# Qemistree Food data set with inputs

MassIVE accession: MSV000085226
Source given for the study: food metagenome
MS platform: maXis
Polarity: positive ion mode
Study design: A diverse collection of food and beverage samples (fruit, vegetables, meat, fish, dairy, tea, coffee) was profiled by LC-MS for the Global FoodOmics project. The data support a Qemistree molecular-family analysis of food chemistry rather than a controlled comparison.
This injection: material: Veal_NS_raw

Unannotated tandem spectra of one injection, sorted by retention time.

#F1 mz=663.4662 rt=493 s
MZ & intensity \\
663.467 & 999 \\
478.327 & 6 \\
339.217 & 5 \\
184.073 & 105 \\

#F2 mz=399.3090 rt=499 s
MZ & intensity \\
399.309 & 999 \\
358.241 & 9 \\
357.232 & 53 \\
340.226 & 29 \\
339.222 & 133 \\
337.212 & 10 \\
331.218 & 28 \\
322.215 & 10 \\
321.209 & 29 \\
314.210 & 8 \\
313.206 & 30 \\
198.967 & 10 \\
184.074 & 18 \\
180.956 & 6 \\
163.016 & 17 \\
124.999 & 15 \\
95.086 & 5 \\
86.098 & 14 \\

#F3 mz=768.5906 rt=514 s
MZ & intensity \\
768.588 & 66 \\
766.573 & 149 \\
709.506 & 20 \\
708.503 & 78 \\
707.500 & 181 \\
629.552 & 34 \\
625.519 & 21 \\
583.508 & 27 \\
561.525 & 43 \\
185.077 & 58 \\
184.073 & 999 \\
146.981 & 75 \\

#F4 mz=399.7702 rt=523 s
MZ & intensity \\
357.231 & 337 \\
340.223 & 348 \\
339.221 & 999 \\
337.204 & 81 \\
331.216 & 263 \\
322.216 & 50 \\
321.209 & 238 \\
313.207 & 139 \\
295.197 & 75 \\
198.968 & 84 \\
184.075 & 194 \\
163.011 & 166 \\
125.000 & 134 \\
86.097 & 77 \\

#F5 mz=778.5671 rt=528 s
MZ & intensity \\
778.568 & 83 \\
725.499 & 21 \\
724.496 & 221 \\
723.494 & 742 \\
720.498 & 33 \\
719.496 & 78 \\
600.506 & 188 \\
599.501 & 647 \\
595.468 & 26 \\
578.523 & 109 \\
577.520 & 371 \\
504.345 & 31 \\
478.328 & 38 \\
467.253 & 55 \\
441.237 & 26 \\
387.289 & 60 \\
369.263 & 24 \\
265.254 & 27 \\
239.237 & 27 \\
229.145 & 27 \\
185.077 & 44 \\
184.073 & 593 \\
164.993 & 43 \\
146.982 & 999 \\
86.097 & 84 \\

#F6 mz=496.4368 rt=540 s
MZ & intensity \\
496.437 & 509 \\
494.567 & 999 \\
437.362 & 76 \\
270.317 & 22 \\
242.285 & 22 \\
184.071 & 55 \\
144.102 & 54 \\
111.117 & 22 \\
85.029 & 250 \\

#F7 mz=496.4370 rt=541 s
MZ & intensity \\
496.437 & 435 \\
494.567 & 999 \\
438.365 & 28 \\
437.362 & 74 \\
184.073 & 63 \\
144.100 & 36 \\
85.030 & 117 \\

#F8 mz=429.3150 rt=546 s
MZ & intensity \\
429.316 & 350 \\
419.257 & 42 \\
412.286 & 50 \\
327.296 & 204 \\
326.291 & 999 \\
309.260 & 46 \\
292.302 & 34 \\
283.243 & 34 \\
281.305 & 40 \\
280.302 & 70 \\
269.302 & 93 \\
268.300 & 385 \\
266.281 & 55 \\
203.023 & 30 \\
189.001 & 49 \\
184.071 & 84 \\
176.985 & 39 \\
174.989 & 38 \\
163.014 & 35 \\
162.024 & 62 \\
144.008 & 38 \\
130.047 & 39 \\
125.001 & 31 \\
116.053 & 55 \\
116.017 & 48 \\
95.086 & 65 \\
85.030 & 47 \\

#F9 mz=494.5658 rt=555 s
MZ & intensity \\
494.566 & 999 \\
270.314 & 15 \\
184.072 & 27 \\
85.028 & 26 \\

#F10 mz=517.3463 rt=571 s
MZ & intensity \\
517.345 & 510 \\
501.323 & 41 \\
500.315 & 58 \\
416.348 & 28 \\
415.340 & 46 \\
414.337 & 249 \\
368.338 & 76 \\
326.270 & 69 \\
325.273 & 204 \\
324.272 & 999 \\
307.247 & 118 \\
290.283 & 67 \\
281.230 & 44 \\
267.288 & 74 \\
266.283 & 275 \\
207.067 & 36 \\
206.062 & 125 \\
184.073 & 859 \\
174.093 & 117 \\
167.092 & 50 \\
166.085 & 160 \\
144.079 & 28 \\
135.120 & 35 \\
124.999 & 45 \\
123.117 & 27 \\
121.085 & 54 \\
120.080 & 275 \\
116.050 & 33 \\
109.103 & 32 \\
95.086 & 39 \\
93.070 & 32 \\
86.097 & 36 \\

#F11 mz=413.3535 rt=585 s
MZ & intensity \\
413.353 & 999 \\
339.222 & 13 \\
213.138 & 20 \\
184.074 & 21 \\
171.094 & 28 \\
162.074 & 59 \\
161.071 & 330 \\
145.071 & 33 \\
144.068 & 190 \\
143.062 & 143 \\
134.056 & 23 \\
130.064 & 25 \\
118.068 & 16 \\
116.052 & 13 \\
109.102 & 38 \\
106.064 & 13 \\

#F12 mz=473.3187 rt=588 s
MZ & intensity \\
473.316 & 45 \\
471.363 & 60 \\
418.255 & 108 \\
417.260 & 158 \\
362.196 & 289 \\
361.192 & 999 \\
326.294 & 51 \\
306.134 & 166 \\
305.133 & 424 \\
249.069 & 193 \\
184.069 & 43 \\

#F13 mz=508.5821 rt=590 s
MZ & intensity \\
508.583 & 999 \\
506.569 & 15 \\
349.350 & 22 \\
184.071 & 21 \\
85.030 & 34 \\

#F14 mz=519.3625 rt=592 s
MZ & intensity \\
519.362 & 83 \\
416.352 & 35 \\
327.291 & 62 \\
326.287 & 286 \\
268.302 & 65 \\
206.061 & 39 \\
185.076 & 48 \\
184.073 & 999 \\
166.086 & 46 \\
124.999 & 56 \\
120.081 & 55 \\
116.051 & 28 \\
86.098 & 26 \\

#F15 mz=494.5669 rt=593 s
MZ & intensity \\
494.568 & 999 \\
492.549 & 10 \\
439.382 & 30 \\
270.315 & 13 \\
184.073 & 26 \\
85.029 & 28 \\

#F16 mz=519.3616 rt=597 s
MZ & intensity \\
519.361 & 414 \\
502.340 & 62 \\
473.359 & 34 \\
417.355 & 51 \\
416.353 & 153 \\
370.349 & 42 \\
328.288 & 52 \\
327.291 & 208 \\
326.287 & 999 \\
311.272 & 21 \\
309.263 & 66 \\
292.298 & 24 \\
283.247 & 42 \\
269.304 & 52 \\
268.299 & 246 \\
252.068 & 25 \\
206.063 & 120 \\
185.076 & 33 \\
184.073 & 710 \\
174.092 & 77 \\
166.086 & 89 \\
125.000 & 43 \\
120.081 & 182 \\
116.053 & 32 \\

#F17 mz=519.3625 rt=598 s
MZ & intensity \\
519.362 & 281 \\
503.339 & 24 \\
502.338 & 44 \\
473.357 & 44 \\
417.353 & 52 \\
416.353 & 155 \\
370.348 & 51 \\
328.287 & 53 \\
327.290 & 193 \\
326.287 & 892 \\
309.262 & 54 \\
292.300 & 21 \\
283.246 & 24 \\
269.303 & 52 \\
268.299 & 186 \\
266.283 & 28 \\
252.068 & 32 \\
206.062 & 113 \\
185.076 & 47 \\
184.074 & 999 \\
174.091 & 63 \\
166.085 & 98 \\
125.000 & 56 \\
120.080 & 194 \\
116.053 & 65 \\
86.097 & 48 \\

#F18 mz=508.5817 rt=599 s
MZ & intensity \\
508.583 & 999 \\
506.537 & 13 \\
256.305 & 20 \\
184.073 & 22 \\
85.030 & 13 \\

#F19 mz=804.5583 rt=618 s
MZ & intensity \\
804.566 & 57 \\
784.594 & 21 \\
750.511 & 87 \\
749.512 & 290 \\
626.521 & 75 \\
625.519 & 258 \\
604.543 & 36 \\
603.534 & 118 \\
502.333 & 20 \\
185.076 & 64 \\
184.073 & 999 \\
146.982 & 313 \\
86.097 & 27 \\

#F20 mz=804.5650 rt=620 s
MZ & intensity \\
804.563 & 45 \\
750.515 & 81 \\
749.510 & 290 \\
747.497 & 28 \\
746.523 & 23 \\
745.516 & 32 \\
626.521 & 70 \\
625.518 & 271 \\
623.499 & 22 \\
604.537 & 51 \\
603.536 & 108 \\
185.076 & 72 \\
184.073 & 999 \\
164.992 & 21 \\
146.982 & 350 \\
86.097 & 23 \\

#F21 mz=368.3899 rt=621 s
MZ & intensity \\
368.389 & 999 \\
144.137 & 264 \\

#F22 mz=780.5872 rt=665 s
MZ & intensity \\
640.579 & 21 \\
639.572 & 44 \\
393.294 & 21 \\
392.293 & 84 \\
391.313 & 23 \\
390.309 & 125 \\
389.306 & 481 \\
307.299 & 38 \\
294.315 & 25 \\
185.075 & 45 \\
184.073 & 999 \\
146.981 & 21 \\
135.116 & 27 \\
125.000 & 28 \\

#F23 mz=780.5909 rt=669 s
MZ & intensity \\
778.568 & 34 \\
778.526 & 20 \\
777.566 & 43 \\
777.526 & 25 \\
724.482 & 34 \\
723.487 & 92 \\
722.518 & 29 \\
722.477 & 24 \\
721.503 & 96 \\
640.579 & 21 \\
639.571 & 42 \\
599.502 & 46 \\
597.488 & 46 \\
577.523 & 30 \\
393.291 & 22 \\
392.292 & 74 \\
390.307 & 135 \\
389.305 & 525 \\
307.300 & 56 \\
294.315 & 41 \\
185.078 & 55 \\
184.073 & 999 \\
162.956 & 46 \\
146.982 & 115 \\
125.000 & 23 \\
86.097 & 24 \\

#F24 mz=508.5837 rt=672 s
MZ & intensity \\
508.583 & 999 \\
506.566 & 9 \\
506.531 & 12 \\
492.552 & 21 \\
453.395 & 26 \\
284.337 & 10 \\
282.284 & 10 \\
255.255 & 9 \\
254.247 & 10 \\
250.247 & 11 \\
144.103 & 26 \\
85.029 & 62 \\

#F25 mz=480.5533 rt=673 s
MZ & intensity \\
480.550 & 999 \\
478.540 & 103 \\
478.501 & 45 \\

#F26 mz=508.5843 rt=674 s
MZ & intensity \\
508.584 & 999 \\
506.559 & 15 \\
505.271 & 11 \\
453.398 & 17 \\
282.278 & 10 \\
270.311 & 9 \\
256.297 & 10 \\
250.252 & 14 \\
184.075 & 10 \\
144.101 & 13 \\
123.116 & 11 \\
85.029 & 57 \\

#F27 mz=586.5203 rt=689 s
MZ & intensity \\
586.517 & 999 \\
585.444 & 73 \\

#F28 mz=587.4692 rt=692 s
MZ & intensity \\
587.462 & 999 \\
585.449 & 515 \\
585.360 & 85 \\
529.388 & 86 \\

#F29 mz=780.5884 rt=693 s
MZ & intensity \\
777.570 & 23 \\
724.483 & 35 \\
723.489 & 75 \\
722.487 & 29 \\
721.505 & 85 \\
639.570 & 44 \\
614.488 & 39 \\
613.482 & 110 \\
599.499 & 41 \\
597.486 & 40 \\
577.519 & 35 \\
575.537 & 36 \\
392.293 & 45 \\
390.309 & 105 \\
389.307 & 277 \\
307.303 & 43 \\
186.083 & 21 \\
185.077 & 67 \\
184.074 & 999 \\
162.957 & 52 \\
146.982 & 173 \\
125.000 & 26 \\
86.097 & 46 \\

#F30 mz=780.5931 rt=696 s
MZ & intensity \\
777.560 & 29 \\
724.492 & 60 \\
723.489 & 109 \\
722.520 & 59 \\
721.482 & 78 \\
640.578 & 22 \\
639.565 & 21 \\
600.505 & 23 \\
599.506 & 52 \\
598.501 & 28 \\
597.519 & 25 \\
597.476 & 37 \\
577.512 & 27 \\
575.540 & 29 \\
392.289 & 46 \\
390.306 & 81 \\
389.306 & 329 \\
307.298 & 34 \\
186.079 & 35 \\
185.076 & 59 \\
184.073 & 999 \\
162.956 & 45 \\
146.981 & 212 \\
86.097 & 46 \\
